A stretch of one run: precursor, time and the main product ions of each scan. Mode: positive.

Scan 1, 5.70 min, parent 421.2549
      Mass      Abund
=====================
  127.1120         25
  149.0252         10
  333.1742         14
  335.1942         33
  336.1877         23
  337.1809         18
  339.1985         13
  353.2001         41
  354.1972         15
  355.1926         15
  357.2080         79
  358.2134         24
  359.2116         11
  375.2220         14
  375.2576         52
  376.2574         16
  399.2204         13
  421.2559        100

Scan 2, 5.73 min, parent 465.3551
      Mass      Abund
=====================
   85.1026          1
   89.0603          3
  112.0879          1
  133.0878          2
  171.1406          2
  172.1433          1
  239.1485          2
  335.1663          3
  336.1743          1
  337.1824         14
  338.1852          4
  339.1835          3
  353.2362          3
  355.1927         11
  356.1952          4
  383.0677          1
  421.3604          1
  465.3550        100

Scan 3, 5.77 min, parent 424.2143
      Mass      Abund
=====================
   85.0766         14
   89.0610          6
   95.0868          6
  189.0079          6
  203.0236          3
  243.0700          3
  333.1569          8
  335.1664         34
  336.1768         10
  337.1823         97
  338.1853         26
  339.1883          3
  353.1830          8
  355.1928        100
  356.1957         29
  359.2152          3
  371.3000          3
  378.2189          3

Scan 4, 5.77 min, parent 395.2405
      Mass      Abund
=====================
   95.0867         12
  109.1025          7
  140.1089         13
  173.0126         11
  174.9928         13
  177.0081         13
  189.0079         11
  229.1622         20
  244.1833          9
  309.1554         17
  327.1657          6
  331.1790         22
  333.1782         12
  349.1943         16
  349.2411         47
  350.2428          7
  379.2700         14
  395.2405        100

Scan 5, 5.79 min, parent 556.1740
      Mass      Abund
=====================
   91.0580        100
  223.0634         66
  224.0648         43
  225.0456         32
  225.0642         23
  227.0438         20
  285.0089         43
  286.0138         25
  287.0113         33
  299.0662         26
  300.0673         25
  301.0653         32
  355.0705         49
  356.0704         66
  357.0746         80
  358.0752         31
  371.1073         24
  373.0992         44

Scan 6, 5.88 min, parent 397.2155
      Mass      Abund
=====================
   83.0866         12
   95.0866         13
  118.9686         31
  118.9816         20
  147.0124         21
  160.9921         37
  175.0084         51
  176.9875         58
  179.0015         46
  189.0245         21
  191.0006         64
  315.1675         33
  333.1727        100
  334.1812         23
  350.1977         12
  351.1838         69
  352.1917         12
  369.1990         22

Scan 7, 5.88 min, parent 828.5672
      Mass      Abund
=====================
   91.0578         18
  147.1201         38
  209.0480         17
  213.0095         15
  214.9856         21
  229.0010         62
  247.0150         15
  254.9670         15
  267.0941         13
  281.1057         17
  283.0887         14
  293.1464         15
  325.0823         16
  379.2505         34
  409.1772         13
  433.2977        100
  434.2996         37
  579.3760         17

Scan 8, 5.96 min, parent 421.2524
      Mass      Abund
=====================
   85.0773         12
   85.1023          5
   89.0602         22
  174.9915         11
  189.0077         13
  195.1246         12
  335.1724         29
  337.1843         21
  338.1892          5
  339.2011         18
  341.2039          6
  355.1928         23
  357.2089        100
  358.2112         26
  359.2155         19
  375.2248         35
  376.2255          7
  377.2246         10

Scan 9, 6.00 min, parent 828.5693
      Mass      Abund
=====================
   91.0587         21
  147.1201         27
  197.0142         13
  209.0510         19
  213.0094         23
  214.9891         20
  229.0016         60
  230.0047         14
  240.9870         15
  247.0157         15
  254.9666         13
  267.0934         16
  281.1098         16
  379.2583         23
  409.1786         15
  433.2981        100
  434.2990         26
  579.3792         13

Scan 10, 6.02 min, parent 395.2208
      Mass      Abund
=====================
  110.0726         26
  112.0878         12
  116.9732         12
  158.9963         14
  173.0129         26
  174.9916         35
  177.0078         27
  189.0057         65
  303.2339         33
  309.1545         23
  327.1677         26
  330.1859         26
  331.1778         70
  332.1860         12
  333.1761         22
  349.1934         61
  349.2404        100
  350.2444         28

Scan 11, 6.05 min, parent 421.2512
      Mass      Abund
=====================
  173.0107          6
  174.9899         10
  177.0056          7
  189.0054         11
  335.1662         19
  337.1822         21
  338.1849          6
  339.1973         18
  341.1974          6
  353.1763          7
  355.1928         20
  356.2021          5
  357.2083        100
  358.2115         27
  359.2092         18
  375.2184         38
  376.2216         11
  377.2205          9

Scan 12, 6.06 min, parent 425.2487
      Mass      Abund
=====================
  118.9676         29
  118.9802         20
  147.0110         18
  160.9906         20
  174.9920         17
  175.0083         45
  176.9876         58
  179.0008         48
  189.0077         18
  191.0011         68
  205.0166         26
  343.1936         27
  355.1984         19
  360.2112         22
  361.2043        100
  362.2082         32
  379.2150         46
  397.2252         19

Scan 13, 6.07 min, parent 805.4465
      Mass      Abund
=====================
  335.1660          7
  337.1821          8
  355.1921          7
  357.2081         12
  375.2184          6
  445.1339          8
  447.1485         32
  448.1523          8
  722.3975          4
  723.3936        100
  724.3970         56
  725.3951         24
  741.4044         29
  742.4069         18
  743.4060          6
  769.6768          6
  770.6738          5
  771.6750          4

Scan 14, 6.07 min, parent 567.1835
      Mass      Abund
=====================
  110.0726          4
  335.1662          6
  337.1820         12
  355.1926          9
  357.2084         18
  358.2178          4
  375.2265         10
  447.1496         16
  448.1610          4
  485.1273         21
  486.1323          7
  487.1398          5
  502.1514          4
  503.1387        100
  504.1422         34
  505.1393         29
  521.1490         22
  522.1583          5

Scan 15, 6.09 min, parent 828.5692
      Mass      Abund
=====================
   91.0579         23
  147.1199         38
  209.0481         18
  213.0071         24
  214.9856         22
  217.1982         18
  229.0012         61
  230.0046         13
  247.0161         16
  254.9625         20
  255.0030         12
  267.0894         17
  281.1052         22
  293.1416         22
  379.2526         29
  433.2984        100
  434.2990         40
  579.3768         17

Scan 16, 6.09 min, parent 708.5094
      Mass      Abund
=====================
  327.0775          8
  383.1398         24
  384.1453          9
  439.2029         56
  440.2064         21
  495.1980          4
  495.2654        100
  496.2684         49
  497.2747          7
  551.3284         48
  552.3312         31
  553.3350          7
  607.3903         51
  608.3940         32
  609.3950          7
  663.4534         41
  664.4560         32
  665.4586          7

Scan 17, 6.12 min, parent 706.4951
      Mass      Abund
=====================
  327.0773          8
  383.1404         25
  384.1426          5
  439.1451          2
  439.2029         55
  440.2065         12
  495.2653        100
  496.2685         26
  497.2819          3
  551.3279         45
  552.3300         14
  607.3909         50
  608.3943         15
  609.4078          2
  663.4528         44
  664.4570         14
  665.4722          2

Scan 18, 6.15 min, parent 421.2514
      Mass      Abund
=====================
  173.0107          7
  174.9901         10
  177.0058          8
  189.0058         11
  335.1660         18
  336.1752          5
  337.1824         18
  339.1978         16
  341.1980          8
  353.1840          5
  355.1927         20
  356.1971          5
  357.2084        100
  358.2116         28
  359.2096         25
  375.2187         46
  376.2217         12
  377.2200         15

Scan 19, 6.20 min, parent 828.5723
      Mass      Abund
=====================
   91.0586         20
  147.1200         35
  209.0511         17
  213.0096         14
  214.9883         18
  229.0019         62
  247.0161         19
  254.9660         17
  255.0030         13
  267.0941         16
  281.1089         15
  293.1463         14
  325.0822         14
  379.2519         30
  409.1766         13
  433.2982        100
  434.3017         29
  579.3846         16

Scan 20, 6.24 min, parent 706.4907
      Mass      Abund
=====================
   89.0607         11
  121.0660          6
  177.1140          6
  185.2312          6
  380.4159          6
  383.1441         15
  439.2007         42
  440.2141          8
  495.2677        100
  496.2763         34
  551.3291         44
  552.3415         21
  607.3915         49
  608.4042         11
  636.8831          5
  663.4548         38
  664.4650         10
  706.4901          8

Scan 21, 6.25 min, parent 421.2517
      Mass      Abund
=====================
  149.0247          8
  173.0131          9
  174.9921         12
  177.0076          9
  187.0284          8
  189.0058         14
  335.1724         26
  337.1819         18
  339.1967         16
  353.1836          9
  355.1934         25
  356.2040          4
  357.2086        100
  358.2107         25
  359.2102         25
  375.2180         43
  376.2292         13
  377.2195         17

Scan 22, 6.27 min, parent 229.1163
      Mass      Abund
=====================
  106.0408          8
  110.0716          9
  121.9743          7
  122.0728          7
  130.9667         12
  147.0682         27
  147.0807         15
  148.0884         12
  149.0840          9
  161.0841          8
  163.0977          8
  165.0088          8
  165.9647         11
  187.0979         30
  188.1080        100
  189.1137         12
  190.1114          8
  202.1115          7

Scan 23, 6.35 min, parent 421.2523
      Mass      Abund
=====================
   85.0769         16
  149.0244         10
  173.0129          8
  174.9912         10
  177.0073         13
  185.0123          7
  189.0083         21
  203.0235          8
  335.1722         26
  337.1882         24
  341.2043         16
  355.1990         29
  357.2089        100
  358.2180         21
  359.2080         43
  375.2257         54
  376.2267          9
  377.2281         18

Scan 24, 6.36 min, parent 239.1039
      Mass      Abund
=====================
   95.0614          5
  122.0728         11
  131.9760         18
  149.9859          6
  159.0665         30
  160.0758         11
  161.0821         65
  173.0845         12
  174.9824         14
  175.1003         10
  176.9608          6
  178.9604         22
  179.0929         30
  200.0958         35
  201.0887          6
  201.1034         13
  202.1089        100
  220.1190         59

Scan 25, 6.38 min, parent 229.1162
      Mass      Abund
=====================
  106.0415         14
  110.0715         12
  122.0731          8
  130.9667         12
  146.0729          8
  147.0683         38
  147.0807         18
  148.0886         17
  149.0821         14
  161.0840          8
  165.0106          8
  165.9623         10
  167.0090          8
  187.0978         39
  188.0936         14
  188.1081        100
  189.1128         16
  190.1085         10

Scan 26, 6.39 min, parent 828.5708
      Mass      Abund
=====================
   91.0579         17
  147.1199         35
  197.0147          9
  209.0516         16
  213.0094         13
  214.9858         20
  229.0010         47
  247.0162         15
  254.9665         12
  267.0945         11
  281.1051         16
  325.0823         14
  379.2530         31
  409.1794         13
  433.2980        100
  434.3015         36
  509.3034         10
  579.3765         17

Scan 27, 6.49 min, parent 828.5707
      Mass      Abund
=====================
   91.0579         20
  147.1201         39
  197.0141         12
  209.0478         17
  213.0064         17
  214.9890         13
  229.0013         48
  247.0119         15
  254.9629         17
  267.0941         16
  281.1098         14
  293.1461         13
  325.0828         17
  379.2516         29
  409.1721         16
  433.2980        100
  434.3002         34
  579.3776         15

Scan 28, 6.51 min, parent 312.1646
      Mass      Abund
=====================
   81.0711         11
   83.0868          8
   85.0773         24
   89.0612         60
   91.0557         56
   95.0868         11
  110.0723          9
  133.0876         54
  149.0256         35
  151.0986         12
  170.9398          8
  174.0106          8
  177.1158          9
  189.1156         10
  239.1488        100
  240.1554         10
  267.1470          9
  268.0999         12

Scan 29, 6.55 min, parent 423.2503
      Mass      Abund
=====================
   85.0770         16
  110.0724         13
  116.9728         15
  173.0125         32
  174.9920         41
  177.0084         43
  188.9924         16
  189.0058         69
  335.1725         39
  337.1824         89
  338.1927         16
  341.2014         17
  355.1928        100
  359.2094         85
  361.2077         18
  366.2576         36
  377.2256         40
  378.2268         13

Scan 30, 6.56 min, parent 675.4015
      Mass      Abund
=====================
   98.9846         24
  146.9332         15
  226.8794          6
  226.8995        100
  228.8986          5

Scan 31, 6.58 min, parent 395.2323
      Mass      Abund
=====================
  109.1023         12
  116.9730         15
  158.9959         14
  173.0129         34
  174.9927         53
  177.0077         17
  189.0082         42
  199.0294         12
  303.2326         15
  304.2357         11
  327.1658         14
  331.1776         79
  333.1763         19
  349.1946         54
  349.2413        100
  350.1978         11
  350.2431         13
  371.1912         11

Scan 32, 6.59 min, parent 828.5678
      Mass      Abund
=====================
   91.0580         18
  147.1220         35
  209.0510         16
  213.0098         17
  214.9865         20
  229.0013         65
  247.0157         21
  254.9672         13
  267.0938         13
  281.1106         13
  283.0894         13
  293.1463         14
  325.0822         16
  379.2510         29
  433.2986        100
  434.2991         36
  509.2972         15
  579.3882         17

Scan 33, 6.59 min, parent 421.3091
      Mass      Abund
=====================
  174.9925          1
  189.0082          2
  309.1899          4
  310.1911          1
  341.2029          1
  357.2079          3
  359.2094          3
  365.2470         17
  366.2509          5
  375.2227          1
  377.2263          1
  421.3096        100

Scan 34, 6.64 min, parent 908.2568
      Mass      Abund
=====================
   91.0579        100
  149.0464         22
  167.0554         52
  225.0425         45
  229.0011         52
  239.0954         50
  299.0610         49
  355.0705         38
  356.0769         35
  357.0757         25
  359.0299         59
  360.0352         33
  361.0321         23
  429.0958         26
  430.0979         25
  431.0948         26
  433.2992         49
  434.3092         27

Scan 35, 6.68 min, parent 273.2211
      Mass      Abund
=====================
   90.0565         45
  109.0774         19
  110.0731         48
  111.0812         19
  112.0882         16
  122.0729         19
  146.9995         27
  148.0883         16
  149.0842         19
  150.1049        100
  151.0988         20
  165.0085         79
  167.0094         40
  174.0116         84
  176.0093         60
  201.1671         40
  203.1460         18
  232.1586         33

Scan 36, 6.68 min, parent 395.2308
      Mass      Abund
=====================
   85.0773         16
  110.0722         18
  116.9730         22
  158.9960         24
  173.0123         41
  174.9922         74
  177.0077         20
  189.0084         61
  203.0232         15
  303.2324         17
  313.1716         26
  315.1674         16
  331.1779         88
  333.1780         21
  349.1942         66
  349.2407        100
  350.2426         20
  351.1885         17

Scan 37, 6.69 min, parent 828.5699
      Mass      Abund
=====================
   91.0579         19
  147.1200         41
  209.0482         17
  213.0064         16
  214.9859         18
  217.2015         10
  229.0014         58
  247.0157         14
  254.9670         11
  267.0943         13
  281.1096         15
  293.1416         15
  325.0825         14
  379.2508         23
  409.1801         12
  433.2982        100
  434.3002         34
  579.3766         16

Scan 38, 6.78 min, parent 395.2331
      Mass      Abund
=====================
  110.0726         13
  112.0880         14
  116.9733         14
  158.9964         29
  173.0120         32
  174.9906         57
  177.0078         32
  187.0278         14
  189.0058         65
  191.0045         14
  191.0232         14
  203.0237         14
  303.2348         41
  313.1731         42
  331.1773         77
  333.1772         16
  349.1936         57
  349.2402        100

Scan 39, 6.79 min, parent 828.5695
      Mass      Abund
=====================
   91.0580         16
  147.1199         34
  209.0481         18
  213.0066         13
  214.9859         14
  217.2010         13
  229.0012         56
  247.0132         14
  254.9642         14
  267.0934         11
  281.1060         13
  293.1465         13
  325.0779         16
  379.2506         30
  433.2981        100
  434.2996         42
  509.3041         13
  579.3752         18

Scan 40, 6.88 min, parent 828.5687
      Mass      Abund
=====================
   91.0587         13
  147.1199         35
  209.0479         22
  213.0064         17
  214.9856         20
  217.2009         13
  229.0014         54
  240.9874         13
  247.0159         15
  254.9620         16
  267.0937         15
  293.1413         15
  325.0768         18
  379.2504         29
  409.1721         17
  433.2976        100
  434.2996         39
  579.3768         20

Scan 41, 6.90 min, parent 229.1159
      Mass      Abund
=====================
  106.0403          8
  110.0718         10
  121.9741          6
  122.0717          7
  130.9664          8
  146.0728          7
  147.0681         34
  147.0805         15
  148.0883         12
  149.0838         11
  161.0820          7
  163.1000          7
  165.0105          7
  165.9624         10
  187.0979         35
  188.1079        100
  189.1142         15
  190.1078          7

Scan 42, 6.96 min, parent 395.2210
      Mass      Abund
=====================
  116.9850         20
  131.0018         17
  145.0173         19
  157.0174         19
  173.0134         46
  174.9902         82
  177.0068         33
  181.0543         17
  189.0054         81
  191.0043         18
  191.0237         22
  203.0233         21
  303.2328         19
  331.1775         99
  349.1942         84
  349.2411        100
  350.2429         19
  367.2038         20

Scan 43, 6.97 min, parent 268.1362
      Mass      Abund
=====================
   81.0711         11
   83.0865         12
   89.0610         27
   95.0867         24
   98.9846        100
  110.0721         13
  133.0875         23
  147.0684         23
  149.0842         13
  185.0029         23
  186.0784         16
  195.1227         77
  200.0945         12
  223.1202         28
  226.1118         12
  227.1081         27
  228.2349         12
  268.1346         30

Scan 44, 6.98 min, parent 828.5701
      Mass      Abund
=====================
   91.0579         18
  147.1198         32
  197.0114         13
  209.0512         17
  213.0065         17
  214.9890         19
  229.0014         55
  247.0126         15
  254.9668         13
  267.0903         13
  281.1105         15
  293.1412         13
  325.0771         17
  379.2508         27
  409.1716         15
  433.2981        100
  434.2992         36
  579.3777         16

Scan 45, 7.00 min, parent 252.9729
      Mass      Abund
=====================
   81.0712          3
   97.0769          4
  110.0730          8
  111.0931          4
  112.0884          3
  115.9643        100
  117.9612         27
  133.9746         32
  135.9717          8
  171.0679          3
  212.0963          9
  213.0904          6
  224.0941          6
  227.1055          3
  229.9569         21
  231.0331          2
  231.9545          3
  247.9673         16

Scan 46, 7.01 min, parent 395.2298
      Mass      Abund
=====================
  116.9733         38
  158.9970         32
  173.0132         43
  174.9911         59
  177.0081         45
  181.0536         18
  187.0286         14
  189.0083         75
  209.0858         16
  303.2349         34
  313.1705         16
  331.1772        100
  333.1760         18
  349.1939         78
  349.2411         82
  350.1970         16
  350.2408         26
  351.1883         15

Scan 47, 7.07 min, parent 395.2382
      Mass      Abund
=====================
  112.0882          6
  116.9729          9
  158.9971          5
  173.0105         18
  174.9920         20
  177.0075         16
  189.0085         23
  191.0237         11
  303.2318          5
  313.1700          7
  331.1776         33
  332.1861         10
  333.1772         10
  349.1942         29
  349.2412         37
  350.2441         11
  351.1868          5
  395.2402        100

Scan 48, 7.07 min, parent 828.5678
      Mass      Abund
=====================
   91.0578         21
  147.1199         36
  209.0513         19
  213.0065         19
  214.9856         18
  229.0013         62
  240.9869         14
  247.0156         15
  254.9671         15
  267.0943         15
  281.1054         16
  283.0897         12
  293.1424         15
  325.0831         13
  379.2508         39
  433.2981        100
  434.3000         40
  579.3762         16

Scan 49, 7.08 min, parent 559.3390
      Mass      Abund
=====================
   95.0506          7
  127.0230          6
  128.9246          7
  149.0964          2
  183.0864          3
  188.9798          4
  204.9539         10
  222.9646         63
  223.9720          5
  224.9625          3
  261.0204          4
  279.0271        100
  280.0301         15
  281.0236          6
  335.0897         19
  447.3528          3

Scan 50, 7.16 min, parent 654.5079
      Mass      Abund
=====================
  177.1292          5
  191.1080          5
  233.1939         29
  295.1731          9
  349.2220         19
  395.2259          5
  405.3080          9
  451.2902          5
  502.5191          6
  563.4224         16
  564.4188          7
  581.4270          7
  591.4832          5
  619.4720        100
  620.4769         57
  621.4872          6
  637.4969         20
  638.4886          5

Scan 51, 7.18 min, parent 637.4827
      Mass      Abund
=====================
  177.1302         16
  191.1094         12
  219.1050         17
  233.1896         65
  234.1970         12
  237.1135          8
  273.1889         13
  293.1577         13
  295.1707         21
  349.2158         20
  377.2176         15
  395.2277         14
  433.2824         16
  451.2924         14
  563.4113         30
  564.4236         14
  619.4721        100
  620.4753         59

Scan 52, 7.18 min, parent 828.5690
      Mass      Abund
=====================
   91.0579         24
  147.1200         31
  209.0517         14
  213.0062         18
  214.9864         20
  229.0013         51
  247.0159         22
  267.0943         14
  281.1100         16
  293.1476         15
  325.0823         16
  339.0991         15
  379.2508         22
  409.1780         12
  433.2980        100
  434.2983         36
  579.3861         15
  580.3864         13

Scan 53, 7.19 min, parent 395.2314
      Mass      Abund
=====================
  116.9734         28
  145.0171         15
  158.9970         16
  173.0133         48
  174.9923         56
  177.0081         41
  185.0125         13
  189.0060         72
  203.0232         20
  303.2328         30
  331.1766         87
  333.1800         34
  349.1943         67
  349.2414        100
  350.2021         14
  350.2442         26
  351.1893         30
  367.2032         14

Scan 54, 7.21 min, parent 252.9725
      Mass      Abund
=====================
   81.0711          3
   83.0867          5
   95.0868          4
   97.0774         10
  110.0727          9
  115.9644        100
  117.9611         28
  133.9748         38
  135.9720         11
  197.1194          5
  212.0945         15
  213.0890          4
  227.1052          3
  229.9569         29
  231.0326          3
  231.9560          8
  247.9672         17
  249.9674          9

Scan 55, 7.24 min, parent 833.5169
      Mass      Abund
=====================
   81.0709          4
  164.1537          4
  561.4887          5
  563.5123          7
  693.4458          3
  741.8547          5
  833.5244        100

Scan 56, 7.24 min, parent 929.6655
      Mass      Abund
=====================
  381.8586          4
  390.0414          4
  456.9630          4
  679.6986          5
  695.9998          4
  768.4782          4
  929.6718        100

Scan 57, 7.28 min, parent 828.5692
      Mass      Abund
=====================
   91.0588         13
  147.1200         37
  209.0513         15
  213.0079         20
  214.9857         18
  229.0011         55
  240.9866         12
  247.0154         15
  254.9679         13
  267.0938         11
  283.0892         13
  325.0770         20
  379.2586         27
  409.1787         11
  433.2983        100
  434.3016         34
  509.3028         11
  579.3785         22

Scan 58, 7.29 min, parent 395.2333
      Mass      Abund
=====================
  112.0881         17
  116.9735         34
  158.9968         29
  173.0132         51
  174.9904         63
  177.0082         34
  187.0290         15
  189.0055         74
  203.0231         19
  209.0851         13
  303.2346         36
  313.1728         41
  331.1780        100
  333.1774         17
  349.1940         71
  349.2405         98
  350.2441         32
  367.2061         33

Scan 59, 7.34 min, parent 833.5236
      Mass      Abund
=====================
   83.0865          3
   95.0869          3
  173.2173          3
  269.0916          3
  450.5370          3
  497.2835          3
  833.5234        100

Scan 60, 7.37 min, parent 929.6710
      Mass      Abund
=====================
  138.8520          3
  216.8865          4
  376.2749          4
  455.9575          3
  545.8330          3
  591.9366          3
  678.6648          4
  696.8904          3
  778.3506          3
  929.6718        100

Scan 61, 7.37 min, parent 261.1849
      Mass      Abund
=====================
   85.0776         28
   97.0774         11
  110.0729         44
  111.0932         29
  112.0884         40
  122.0722         16
  124.0883         11
  136.0887         15
  137.0831         11
  149.0255         35
  149.0840         13
  151.0992         12
  163.1001         11
  176.0951         11
  177.1153         15
  178.1107         12
  179.0949         13
  261.1850        100

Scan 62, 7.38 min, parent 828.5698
      Mass      Abund
=====================
   91.0587         16
  147.1218         36
  209.0514         17
  213.0098         16
  214.9891         23
  229.0015         64
  247.0160         16
  254.9668         16
  267.0935         21
  281.1108         17
  283.0899         16
  293.1458         17
  325.0833         20
  379.2518         29
  409.1804         19
  433.2987        100
  434.3006         37
  579.3888         18

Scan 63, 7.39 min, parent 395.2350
      Mass      Abund
=====================
  107.9678          4
  110.0729          4
  112.0881          5
  116.9735         10
  158.9663          4
  173.0124          9
  174.9926         11
  177.0068          5
  185.0137          3
  189.0085         15
  303.2348         11
  331.1777         19
  333.1787          5
  349.1940         17
  349.2408         30
  350.2441         11
  367.2059          4
  395.2402        100

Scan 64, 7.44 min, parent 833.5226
      Mass      Abund
=====================
   97.0540          3
  108.1180          2
  121.1028          2
  139.1241          2
  177.8563          2
  487.2539          2
  618.1730          2
  633.3335          2
  801.1364          3
  833.5234        100

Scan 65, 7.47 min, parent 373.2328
      Mass      Abund
=====================
   87.0928          4
   90.9771         90
  112.0889          4
  158.9659          5
  208.0591          4
  307.8831          4
  326.7297          5
  327.1937          9
  327.2269        100
  328.2365         24

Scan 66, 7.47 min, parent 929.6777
      Mass      Abund
=====================
   79.7910          2
  119.3113          2
  129.7347          2
  131.0358          3
  209.7720          2
  929.6712        100

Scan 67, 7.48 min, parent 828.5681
      Mass      Abund
=====================
   91.0589         18
  147.1201         32
  209.0509         17
  213.0098         15
  214.9889         15
  229.0014         54
  247.0166         15
  254.9662         16
  267.0942         13
  281.1097         13
  293.1470         13
  325.0836         14
  339.0973         13
  379.2574         19
  409.1786         13
  433.2987        100
  434.3011         32
  579.3870         16

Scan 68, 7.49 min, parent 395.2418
      Mass      Abund
=====================
   90.9779          8
   97.1025          4
  107.9682          5
  109.1027          4
  158.9652          5
  173.0119          5
  174.9921          5
  189.0067         11
  199.1652          4
  203.0237          4
  303.2330          6
  331.1823         17
  349.1941         14
  349.2415         45
  350.2431          7
  351.1884          7
  379.3174          7
  395.2407        100

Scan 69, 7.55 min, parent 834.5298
      Mass      Abund
=====================
   75.8959          3
  217.2606          4
  247.2992          4
  295.1555          4
  466.4015          4
  512.0468          4
  834.5269        100

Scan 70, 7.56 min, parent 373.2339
      Mass      Abund
=====================
   90.9772         79
  255.0620          3
  327.2268        100
  328.2299         28
  346.9883          3
  373.2384         23

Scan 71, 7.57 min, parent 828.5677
      Mass      Abund
=====================
   91.0588         19
  147.1219         31
  197.0147         14
  209.0509         16
  213.0094         13
  214.9864         23
  229.0016         56
  247.0161         15
  254.9671         15
  255.0025         14
  267.0930         14
  281.1089         17
  325.0833         14
  379.2511         30
  433.2983        100
  434.2997         36
  579.3892         19
  706.4742         12

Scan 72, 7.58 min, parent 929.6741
      Mass      Abund
=====================
  131.0350          5
  687.0491          2
  929.6727        100

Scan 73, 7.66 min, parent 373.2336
      Mass      Abund
=====================
   90.9772         75
   91.9230          3
   98.1217          3
  112.0874          3
  158.9664          3
  192.0359          2
  269.9238          2
  271.7833          3
  288.2404          3
  327.1915          5
  327.2266        100
  328.2300         26
  373.2365         21

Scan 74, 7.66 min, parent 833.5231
      Mass      Abund
=====================
   76.0515          2
   78.0680          2
   78.0735          2
  121.9254          2
  354.1265          3
  364.2897          3
  371.4189          3
  402.2096          3
  456.3729          3
  465.2289          3
  833.5229        100

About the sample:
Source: Homo sapiens
Mass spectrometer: Q Exactive
Preparation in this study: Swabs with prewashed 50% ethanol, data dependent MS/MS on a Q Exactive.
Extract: 50% ethanol swab
Material: skin or object surface swab
Data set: MS Group 4 Person 4.1 through 4.4
